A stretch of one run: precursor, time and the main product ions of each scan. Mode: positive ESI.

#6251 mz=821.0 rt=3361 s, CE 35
241.9 / 3
244.0 / 7
343.9 / 3
345.9 / 11
346.9 / 2
347.9 / 16
348.9 / 3
349.9 / 7
437.9 / 4
439.9 / 49
441.0 / 13
441.9 / 100
442.9 / 18
443.9 / 40
444.8 / 8
457.5 / 2
459.2 / 3
459.4 / 3
459.7 / 2
533.9 / 6
535.0 / 3
535.9 / 12
536.9 / 3
537.9 / 5
619.0 / 3
620.9 / 5
623.0 / 2
724.8 / 2

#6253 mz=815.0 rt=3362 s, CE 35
241.9 / 7
243.9 / 5
254.9 / 2
343.9 / 13
345.8 / 16
347.8 / 6
437.9 / 51
438.7 / 6
438.9 / 13
439.9 / 100
440.9 / 10
441.8 / 21
455.4 / 2
455.7 / 3
457.1 / 6
457.7 / 4
531.7 / 4
531.9 / 5
533.8 / 11
534.0 / 9
535.8 / 5
536.0 / 6
549.8 / 3
617.0 / 4
618.0 / 3
618.8 / 6
619.0 / 6
620.9 / 4

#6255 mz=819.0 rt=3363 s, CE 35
242.0 / 7
244.1 / 6
343.9 / 7
344.9 / 2
345.9 / 19
346.9 / 2
347.9 / 12
349.9 / 2
437.9 / 18
438.9 / 4
439.9 / 100
440.9 / 19
441.9 / 82
442.9 / 12
443.9 / 10
457.2 / 2
457.6 / 4
459.2 / 3
459.7 / 3
531.9 / 2
533.9 / 13
534.9 / 3
535.9 / 10
536.9 / 2
619.0 / 7
621.0 / 5
621.9 / 2
722.8 / 2

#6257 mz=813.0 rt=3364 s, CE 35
242.0 / 3
308.1 / 3
344.0 / 6
438.0 / 35
439.0 / 5
440.0 / 6
531.9 / 4
666.3 / 8
666.8 / 3
679.8 / 8
680.4 / 36
680.8 / 18
681.3 / 7
722.8 / 10
723.4 / 5
728.2 / 3
736.9 / 100
737.3 / 52
737.8 / 17
738.3 / 4
788.4 / 18
788.8 / 9
789.2 / 5
793.3 / 3
793.8 / 6
794.3 / 3
802.3 / 36
802.8 / 10

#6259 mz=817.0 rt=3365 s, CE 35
241.9 / 5
242.1 / 5
243.9 / 4
343.8 / 13
345.8 / 24
346.8 / 5
347.5 / 5
347.9 / 13
348.2 / 5
437.9 / 28
438.9 / 6
439.8 / 100
440.8 / 24
441.9 / 60
443.8 / 6
444.0 / 4
457.2 / 5
457.4 / 7
457.8 / 6
459.1 / 4
533.9 / 11
534.9 / 4
535.7 / 16
618.9 / 7
619.1 / 6
620.8 / 5
621.1 / 4
720.9 / 4

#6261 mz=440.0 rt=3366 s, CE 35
165.9 / 2
178.0 / 3
180.0 / 31
181.0 / 6
200.0 / 6
201.9 / 3
242.0 / 63
243.0 / 13
243.9 / 27
244.9 / 3
259.9 / 7
261.8 / 3
269.6 / 2
269.8 / 2
309.8 / 2
319.0 / 3
341.9 / 2
343.9 / 5
345.0 / 10
345.9 / 100
346.8 / 11
347.0 / 9
347.8 / 2
354.9 / 4
355.9 / 2
401.9 / 3
403.0 / 3
403.8 / 6

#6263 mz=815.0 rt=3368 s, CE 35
241.9 / 9
244.0 / 3
342.0 / 3
343.9 / 13
344.7 / 3
345.9 / 22
347.5 / 3
347.9 / 3
437.9 / 69
438.9 / 20
439.8 / 100
440.9 / 13
441.3 / 3
441.8 / 22
455.0 / 3
455.6 / 4
457.2 / 2
457.4 / 4
531.7 / 6
532.0 / 8
533.9 / 12
535.7 / 3
616.9 / 5
619.0 / 5
720.7 / 2
720.9 / 3
729.7 / 2
796.4 / 2

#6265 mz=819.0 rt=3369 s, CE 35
242.0 / 10
244.0 / 7
343.9 / 6
344.9 / 2
345.9 / 18
347.9 / 16
348.8 / 2
349.9 / 3
437.9 / 19
438.9 / 6
439.9 / 100
440.9 / 20
441.9 / 94
442.9 / 17
443.9 / 12
457.4 / 4
459.4 / 4
531.9 / 2
533.9 / 15
534.9 / 4
535.9 / 11
536.9 / 2
537.9 / 2
619.1 / 7
620.0 / 3
620.9 / 4
621.1 / 4
722.5 / 2

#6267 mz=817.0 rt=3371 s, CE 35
242.0 / 7
244.0 / 4
259.9 / 1
342.0 / 2
344.0 / 9
345.0 / 1
346.0 / 14
346.9 / 2
347.9 / 4
438.0 / 42
439.0 / 8
439.9 / 100
440.9 / 14
441.9 / 27
442.9 / 4
455.2 / 2
455.6 / 2
457.5 / 4
531.9 / 6
532.9 / 1
533.9 / 12
534.9 / 3
535.9 / 3
616.9 / 2
619.0 / 4
620.0 / 1
620.9 / 2
722.6 / 1

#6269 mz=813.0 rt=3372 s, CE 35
242.0 / 8
308.0 / 6
343.9 / 15
345.9 / 9
437.8 / 100
438.9 / 12
439.8 / 58
531.8 / 12
533.9 / 9
666.2 / 6
666.8 / 6
680.3 / 14
680.7 / 35
681.2 / 13
723.2 / 6
723.4 / 7
736.3 / 12
736.7 / 24
737.2 / 94
737.7 / 30
738.2 / 8
738.4 / 10
788.4 / 5
788.8 / 19
789.3 / 6
794.0 / 6
802.2 / 13
802.8 / 40

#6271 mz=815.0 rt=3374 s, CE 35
241.7 / 6
242.0 / 8
243.9 / 4
342.0 / 4
343.9 / 16
344.9 / 2
345.9 / 15
347.8 / 3
348.0 / 2
437.9 / 93
438.9 / 14
439.9 / 100
440.9 / 11
441.9 / 26
455.0 / 2
455.5 / 5
456.7 / 3
457.2 / 3
457.5 / 4
531.9 / 11
533.9 / 13
534.8 / 2
535.9 / 3
616.9 / 5
618.0 / 3
619.1 / 5
621.0 / 2
804.3 / 2

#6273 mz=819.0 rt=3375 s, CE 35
242.0 / 12
244.0 / 7
244.1 / 4
343.9 / 7
345.9 / 20
347.9 / 11
437.9 / 22
438.8 / 4
439.9 / 100
440.8 / 17
441.9 / 87
442.9 / 19
443.9 / 19
457.7 / 6
459.0 / 3
459.2 / 3
459.7 / 4
531.9 / 4
533.9 / 11
534.9 / 3
535.1 / 5
535.8 / 12
618.9 / 5
619.3 / 4
619.9 / 3
620.9 / 8
786.5 / 4
786.8 / 3

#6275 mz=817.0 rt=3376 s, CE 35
241.9 / 6
244.0 / 5
341.9 / 3
343.8 / 8
344.9 / 3
345.9 / 17
347.8 / 8
437.9 / 41
438.8 / 11
439.8 / 100
440.8 / 20
441.9 / 46
442.7 / 4
442.9 / 5
443.8 / 5
457.3 / 3
457.5 / 3
457.8 / 3
459.3 / 3
459.5 / 3
531.9 / 6
533.5 / 3
533.9 / 17
535.0 / 3
535.8 / 6
619.0 / 7
619.9 / 3
722.6 / 3

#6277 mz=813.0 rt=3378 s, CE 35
241.9 / 10
343.9 / 17
345.8 / 7
346.0 / 8
437.9 / 97
438.9 / 9
439.9 / 63
455.4 / 6
531.9 / 13
533.9 / 7
617.0 / 6
679.7 / 7
680.3 / 13
680.7 / 25
681.3 / 13
723.3 / 15
736.3 / 12
736.8 / 28
737.2 / 100
737.7 / 35
738.3 / 7
788.7 / 22
789.3 / 13
793.8 / 6
794.1 / 7
802.3 / 11
802.9 / 34
803.2 / 13

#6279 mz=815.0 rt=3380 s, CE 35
242.0 / 8
244.1 / 3
310.0 / 2
341.9 / 3
343.8 / 15
344.3 / 2
344.9 / 2
345.8 / 17
346.8 / 2
347.8 / 5
402.0 / 2
403.9 / 2
437.9 / 75
438.9 / 17
439.8 / 100
440.8 / 12
441.9 / 19
455.2 / 4
455.5 / 3
457.0 / 4
457.5 / 3
457.7 / 3
531.8 / 9
532.1 / 7
533.9 / 13
535.8 / 3
617.1 / 3
619.0 / 6

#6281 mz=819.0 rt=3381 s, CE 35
242.0 / 9
244.0 / 7
343.9 / 5
345.9 / 17
346.9 / 2
347.9 / 15
348.9 / 2
350.0 / 3
437.9 / 17
438.9 / 5
439.9 / 100
440.9 / 18
441.9 / 89
442.9 / 14
443.9 / 16
457.3 / 4
457.6 / 4
459.4 / 4
531.9 / 2
533.7 / 14
533.9 / 14
534.8 / 2
535.9 / 14
618.7 / 3
619.0 / 5
620.9 / 5
722.8 / 2
724.8 / 2

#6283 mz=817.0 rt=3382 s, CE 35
242.0 / 7
244.0 / 4
259.9 / 1
342.0 / 2
344.0 / 11
345.0 / 2
346.0 / 16
347.0 / 2
347.9 / 4
438.0 / 46
439.0 / 8
439.9 / 100
440.9 / 15
441.9 / 26
442.9 / 4
455.5 / 2
457.3 / 4
457.6 / 4
531.8 / 5
532.9 / 1
533.9 / 12
534.9 / 3
535.9 / 4
617.0 / 2
619.0 / 5
620.1 / 2
621.0 / 2
720.7 / 2

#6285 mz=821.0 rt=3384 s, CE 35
242.0 / 4
244.0 / 6
343.9 / 3
345.9 / 11
346.8 / 2
347.9 / 17
348.9 / 3
349.9 / 6
438.0 / 4
439.9 / 55
440.9 / 11
441.8 / 100
442.9 / 18
443.8 / 37
444.7 / 5
444.9 / 5
445.9 / 3
457.5 / 2
459.5 / 3
533.8 / 5
534.0 / 5
535.9 / 14
536.9 / 3
537.9 / 5
619.0 / 2
620.9 / 5
724.7 / 2
724.9 / 2

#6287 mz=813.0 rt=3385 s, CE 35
242.0 / 14
343.9 / 16
345.8 / 14
437.9 / 100
438.9 / 17
439.8 / 62
455.5 / 7
532.0 / 15
534.0 / 12
619.1 / 5
666.6 / 11
680.3 / 14
680.8 / 31
681.2 / 8
723.2 / 9
728.7 / 6
736.2 / 10
736.4 / 11
736.8 / 34
737.2 / 86
737.7 / 33
738.3 / 10
788.7 / 14
789.0 / 11
789.3 / 6
794.3 / 8
802.8 / 41
803.3 / 9

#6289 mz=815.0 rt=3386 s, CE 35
242.0 / 11
244.0 / 4
341.8 / 3
342.0 / 2
344.0 / 14
346.0 / 17
347.9 / 4
437.9 / 81
438.9 / 15
439.9 / 100
440.9 / 12
441.9 / 22
455.2 / 2
455.6 / 3
457.2 / 2
457.4 / 3
457.6 / 4
531.7 / 9
531.9 / 9
533.0 / 2
533.7 / 11
533.9 / 11
535.0 / 2
535.9 / 3
616.9 / 4
618.8 / 4
619.1 / 5
621.0 / 2

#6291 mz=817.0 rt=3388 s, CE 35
241.9 / 6
244.0 / 4
344.0 / 8
345.8 / 20
347.8 / 6
348.0 / 6
349.9 / 3
437.9 / 41
438.8 / 11
439.9 / 100
440.8 / 19
441.9 / 61
442.8 / 5
443.8 / 10
456.4 / 3
457.5 / 7
531.7 / 4
533.6 / 5
534.0 / 16
534.9 / 3
535.6 / 4
535.9 / 7
618.8 / 6
619.2 / 4
621.1 / 5
720.7 / 3
722.6 / 3
786.4 / 3

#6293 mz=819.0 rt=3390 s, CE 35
242.0 / 8
243.9 / 6
343.9 / 7
345.9 / 19
346.9 / 2
347.9 / 15
348.9 / 2
349.9 / 3
437.9 / 21
438.9 / 5
439.9 / 100
440.9 / 19
441.9 / 87
442.9 / 14
443.9 / 19
445.0 / 2
457.3 / 5
457.6 / 5
459.3 / 3
531.9 / 2
533.9 / 12
534.9 / 3
535.9 / 12
536.8 / 3
537.9 / 3
619.0 / 6
620.9 / 6
722.8 / 2

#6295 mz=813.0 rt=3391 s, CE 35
308.2 / 3
344.0 / 5
438.0 / 31
439.0 / 5
440.0 / 2
531.9 / 4
617.1 / 2
666.4 / 9
666.8 / 5
679.8 / 9
680.4 / 36
680.8 / 18
681.4 / 7
722.8 / 8
723.4 / 6
728.4 / 2
736.8 / 100
737.3 / 54
737.8 / 15
738.2 / 4
788.4 / 22
788.8 / 11
789.3 / 4
793.3 / 3
793.8 / 7
794.3 / 4
802.3 / 30
802.8 / 9

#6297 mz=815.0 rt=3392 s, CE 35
242.0 / 8
244.0 / 4
341.9 / 4
343.8 / 17
344.9 / 2
345.9 / 13
346.8 / 2
347.9 / 4
437.9 / 70
438.8 / 18
439.9 / 100
440.7 / 9
440.9 / 8
441.4 / 2
441.9 / 25
455.4 / 4
455.7 / 5
457.4 / 3
457.7 / 3
458.0 / 2
459.3 / 3
531.8 / 10
532.9 / 4
533.8 / 11
535.8 / 4
616.9 / 5
618.9 / 6
619.2 / 5

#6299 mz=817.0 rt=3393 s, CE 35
242.0 / 7
244.1 / 4
342.0 / 2
344.0 / 10
345.0 / 2
346.0 / 16
346.9 / 1
347.9 / 4
438.0 / 46
439.0 / 8
439.9 / 100
440.9 / 16
441.9 / 31
442.9 / 4
455.2 / 1
455.6 / 1
457.5 / 4
531.9 / 5
532.9 / 2
534.0 / 12
534.9 / 2
535.9 / 3
617.0 / 2
619.0 / 5
620.1 / 1
620.9 / 1
720.7 / 1
722.8 / 1

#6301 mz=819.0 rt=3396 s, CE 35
241.9 / 6
243.8 / 5
244.0 / 5
343.8 / 5
344.0 / 4
345.9 / 21
346.8 / 5
347.8 / 19
349.9 / 4
438.0 / 17
438.8 / 5
439.0 / 4
439.9 / 100
440.9 / 27
441.9 / 96
442.9 / 21
443.9 / 27
457.0 / 5
459.1 / 5
459.4 / 7
533.9 / 16
535.0 / 7
535.9 / 15
537.0 / 7
537.9 / 6
620.2 / 4
621.0 / 5
744.2 / 7

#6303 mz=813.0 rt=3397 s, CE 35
242.0 / 6
344.0 / 13
346.0 / 6
438.0 / 69
439.0 / 13
439.9 / 35
531.9 / 8
617.0 / 5
666.3 / 10
666.7 / 8
680.2 / 39
680.8 / 32
722.9 / 9
723.3 / 7
723.8 / 4
728.8 / 4
736.8 / 88
737.2 / 100
737.7 / 33
738.2 / 8
788.3 / 14
788.8 / 22
789.5 / 6
793.9 / 6
794.3 / 5
802.3 / 42
802.7 / 29
803.3 / 6

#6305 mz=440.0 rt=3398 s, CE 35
166.0 / 3
177.9 / 2
180.0 / 30
181.0 / 6
200.0 / 9
202.0 / 3
214.0 / 2
242.0 / 69
243.0 / 15
244.0 / 35
245.1 / 5
259.9 / 8
261.9 / 5
271.8 / 3
318.9 / 3
340.1 / 2
341.0 / 2
342.0 / 4
343.8 / 6
344.9 / 10
345.9 / 100
346.9 / 12
348.0 / 4
354.8 / 7
402.0 / 3
402.1 / 3
403.0 / 3
403.9 / 9

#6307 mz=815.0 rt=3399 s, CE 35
242.0 / 9
244.0 / 3
259.9 / 1
308.0 / 1
342.0 / 4
344.0 / 18
345.0 / 2
346.0 / 12
346.9 / 1
347.9 / 1
402.0 / 2
438.0 / 100
438.9 / 16
439.9 / 83
440.9 / 9
441.9 / 8
455.1 / 2
455.4 / 4
455.7 / 3
457.5 / 3
531.9 / 10
533.0 / 2
533.9 / 10
534.9 / 2
535.9 / 2
617.0 / 5
619.0 / 5
720.9 / 2

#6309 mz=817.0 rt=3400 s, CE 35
242.0 / 9
244.0 / 4
341.9 / 2
343.8 / 11
345.9 / 17
346.8 / 3
347.9 / 6
437.9 / 41
438.8 / 9
439.9 / 100
440.8 / 13
441.9 / 35
442.9 / 4
443.8 / 3
455.4 / 2
455.6 / 2
456.8 / 2
457.5 / 4
457.8 / 3
459.5 / 2
531.9 / 6
533.0 / 2
533.9 / 13
534.8 / 3
535.8 / 7
616.9 / 2
618.9 / 5
621.0 / 2

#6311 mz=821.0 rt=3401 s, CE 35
242.0 / 6
243.9 / 6
345.9 / 10
347.0 / 3
347.9 / 19
348.8 / 4
349.9 / 4
437.8 / 4
439.1 / 3
439.9 / 55
440.8 / 9
441.1 / 9
441.9 / 100
442.9 / 20
443.3 / 4
443.9 / 38
444.9 / 6
459.2 / 4
459.7 / 4
533.8 / 5
535.9 / 16
537.7 / 5
538.0 / 5
618.8 / 3
621.0 / 6
623.0 / 3
680.2 / 4
810.2 / 3

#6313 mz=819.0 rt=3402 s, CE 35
242.0 / 7
244.0 / 5
343.9 / 6
346.0 / 16
347.0 / 2
348.0 / 12
350.0 / 2
438.0 / 16
439.1 / 4
440.0 / 100
441.0 / 17
441.9 / 78
442.9 / 12
443.9 / 11
457.3 / 3
457.6 / 3
459.3 / 2
459.7 / 2
531.8 / 2
533.9 / 12
534.9 / 3
535.9 / 11
536.9 / 2
537.9 / 2
619.0 / 5
620.1 / 2
621.0 / 4
722.8 / 2

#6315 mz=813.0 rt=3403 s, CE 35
242.0 / 8
343.9 / 15
346.0 / 10
438.0 / 99
439.0 / 11
439.9 / 55
531.7 / 10
531.9 / 11
533.9 / 7
617.1 / 7
666.4 / 8
666.7 / 9
679.8 / 8
680.3 / 23
680.7 / 34
681.2 / 13
723.3 / 15
736.3 / 14
737.1 / 100
737.7 / 40
738.2 / 10
788.8 / 28
789.3 / 11
793.7 / 6
794.4 / 6
802.3 / 20
802.8 / 43
803.3 / 7

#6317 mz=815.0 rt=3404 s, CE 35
242.0 / 9
244.0 / 2
259.9 / 1
340.1 / 1
341.9 / 3
344.0 / 17
345.0 / 3
345.9 / 13
347.8 / 1
401.9 / 1
438.0 / 100
438.9 / 17
439.9 / 86
440.9 / 10
441.9 / 7
455.4 / 3
456.8 / 1
457.5 / 3
531.9 / 11
532.9 / 2
533.9 / 10
534.9 / 2
617.0 / 5
618.0 / 2
619.0 / 5
720.8 / 2
737.7 / 1

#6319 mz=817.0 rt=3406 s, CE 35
242.2 / 5
244.0 / 5
289.1 / 6
340.3 / 5
341.7 / 9
343.8 / 8
345.9 / 22
347.8 / 11
437.9 / 28
438.9 / 10
439.9 / 100
440.9 / 25
441.8 / 56
442.0 / 48
442.8 / 8
443.6 / 4
443.9 / 6
456.8 / 5
459.6 / 6
532.0 / 5
533.8 / 15
535.7 / 5
536.0 / 6
618.9 / 9
620.2 / 8
621.1 / 12
724.7 / 6
786.0 / 7

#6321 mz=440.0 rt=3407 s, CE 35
180.0 / 24
181.0 / 3
199.8 / 3
201.9 / 3
240.1 / 3
241.9 / 60
242.8 / 9
243.0 / 9
243.9 / 30
244.9 / 4
259.8 / 4
260.0 / 4
261.7 / 3
261.9 / 3
309.8 / 3
318.9 / 4
320.8 / 3
340.0 / 3
342.8 / 3
344.0 / 6
344.8 / 8
345.0 / 8
345.9 / 100
346.9 / 10
347.9 / 6
354.9 / 5
402.8 / 3
403.9 / 10

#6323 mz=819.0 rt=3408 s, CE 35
242.0 / 6
244.0 / 5
342.0 / 2
344.0 / 5
346.0 / 17
346.9 / 2
347.9 / 11
348.9 / 2
349.9 / 2
438.0 / 20
439.0 / 4
439.9 / 100
440.9 / 17
441.9 / 84
442.9 / 11
443.8 / 10
457.4 / 4
459.0 / 2
459.5 / 2
531.9 / 3
533.9 / 11
534.9 / 4
535.9 / 10
536.9 / 2
619.0 / 5
620.1 / 2
621.0 / 5
722.7 / 3

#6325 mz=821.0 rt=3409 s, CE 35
241.9 / 6
244.0 / 6
261.8 / 3
343.7 / 3
344.0 / 3
345.9 / 12
347.8 / 17
349.9 / 6
437.9 / 5
439.9 / 58
440.9 / 11
441.8 / 100
442.9 / 18
443.9 / 42
444.9 / 7
445.9 / 4
457.4 / 3
459.2 / 4
459.5 / 4
533.8 / 7
534.8 / 3
535.8 / 17
537.0 / 3
537.9 / 7
619.0 / 3
620.9 / 4
724.8 / 3
786.8 / 3

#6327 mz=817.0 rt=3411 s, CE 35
241.9 / 5
243.9 / 4
343.9 / 9
345.9 / 12
346.9 / 3
347.8 / 7
348.1 / 3
437.9 / 31
438.9 / 6
439.9 / 100
440.9 / 19
441.9 / 39
442.9 / 4
443.6 / 3
443.9 / 4
456.5 / 3
457.5 / 4
531.8 / 3
532.0 / 3
533.9 / 12
535.0 / 3
535.6 / 4
535.8 / 4
536.0 / 3
619.0 / 4
619.2 / 4
621.1 / 3
722.7 / 3

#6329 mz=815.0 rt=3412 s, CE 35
241.9 / 8
243.9 / 4
307.9 / 3
343.9 / 13
344.9 / 2
345.9 / 15
347.9 / 5
404.0 / 2
437.9 / 83
438.7 / 13
439.0 / 20
439.9 / 100
440.9 / 10
441.9 / 26
455.4 / 5
457.2 / 4
457.6 / 5
459.4 / 2
531.9 / 11
532.7 / 2
532.9 / 2
533.8 / 14
535.7 / 3
536.0 / 3
616.9 / 6
619.0 / 9
621.0 / 2
722.8 / 2

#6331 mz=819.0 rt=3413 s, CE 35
241.9 / 6
244.0 / 6
343.9 / 7
345.9 / 23
346.9 / 3
347.8 / 18
437.9 / 23
438.8 / 4
439.9 / 100
440.9 / 25
441.9 / 93
442.9 / 14
443.9 / 16
457.3 / 3
457.6 / 3
459.4 / 4
459.7 / 3
531.7 / 3
531.9 / 3
533.9 / 12
534.8 / 4
535.9 / 12
536.9 / 3
537.8 / 3
619.0 / 6
620.1 / 4
621.0 / 5
724.8 / 3

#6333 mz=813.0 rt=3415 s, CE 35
241.9 / 8
343.9 / 19
345.9 / 11
437.9 / 97
438.9 / 9
439.9 / 54
531.9 / 11
533.9 / 7
617.0 / 6
666.8 / 6
679.7 / 6
680.2 / 16
680.8 / 27
681.1 / 13
723.2 / 10
728.2 / 5
736.2 / 10
736.8 / 27
737.2 / 100
737.7 / 30
738.2 / 13
788.8 / 24
789.3 / 5
793.8 / 8
794.3 / 5
802.2 / 14
802.7 / 44
803.3 / 5

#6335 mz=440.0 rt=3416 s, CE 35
137.9 / 2
166.0 / 3
177.9 / 2
180.0 / 33
180.9 / 6
199.9 / 6
201.8 / 5
202.0 / 3
242.0 / 80
243.0 / 14
243.9 / 31
244.9 / 3
259.8 / 3
261.9 / 2
269.6 / 2
269.8 / 2
309.9 / 2
318.9 / 3
339.7 / 2
342.0 / 3
343.9 / 7
344.9 / 10
345.9 / 100
346.9 / 10
347.9 / 6
354.8 / 5
401.9 / 2
403.9 / 14

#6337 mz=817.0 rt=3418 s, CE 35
242.0 / 7
244.0 / 3
342.0 / 2
344.0 / 11
345.0 / 2
346.0 / 16
346.9 / 2
347.9 / 5
438.0 / 45
439.0 / 9
439.9 / 100
440.9 / 16
441.9 / 30
442.9 / 4
455.3 / 1
455.7 / 1
457.3 / 3
457.7 / 3
531.9 / 5
533.9 / 12
534.9 / 3
535.9 / 4
617.0 / 3
619.0 / 5
620.0 / 2
621.0 / 2
720.7 / 1
722.7 / 1

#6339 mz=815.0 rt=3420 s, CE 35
241.8 / 8
242.0 / 8
244.0 / 6
259.8 / 2
308.0 / 2
317.0 / 2
341.8 / 4
342.1 / 3
343.9 / 10
344.9 / 3
345.9 / 16
347.8 / 7
437.9 / 70
438.9 / 15
439.9 / 100
440.8 / 9
441.9 / 25
455.3 / 3
457.6 / 5
531.9 / 11
533.1 / 2
533.9 / 12
535.6 / 3
535.9 / 4
551.9 / 2
617.1 / 6
619.0 / 6
621.0 / 3

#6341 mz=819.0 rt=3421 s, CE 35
242.0 / 7
244.0 / 6
343.9 / 6
346.0 / 18
346.9 / 4
347.9 / 13
349.9 / 2
437.9 / 20
438.9 / 5
439.9 / 100
440.9 / 18
441.9 / 88
442.9 / 12
443.9 / 13
457.3 / 4
457.6 / 3
459.2 / 3
459.6 / 3
531.9 / 3
533.9 / 13
534.9 / 3
536.0 / 11
536.9 / 2
537.8 / 2
619.0 / 5
621.0 / 5
722.7 / 2
744.3 / 2

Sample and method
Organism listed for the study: Lotus japonicus
Instrument: LTQ-FT (Thermo Fisher Scientific)
Sample: tissue: stem; ecotype: MG-20; organism: Lotus japonicus
Study: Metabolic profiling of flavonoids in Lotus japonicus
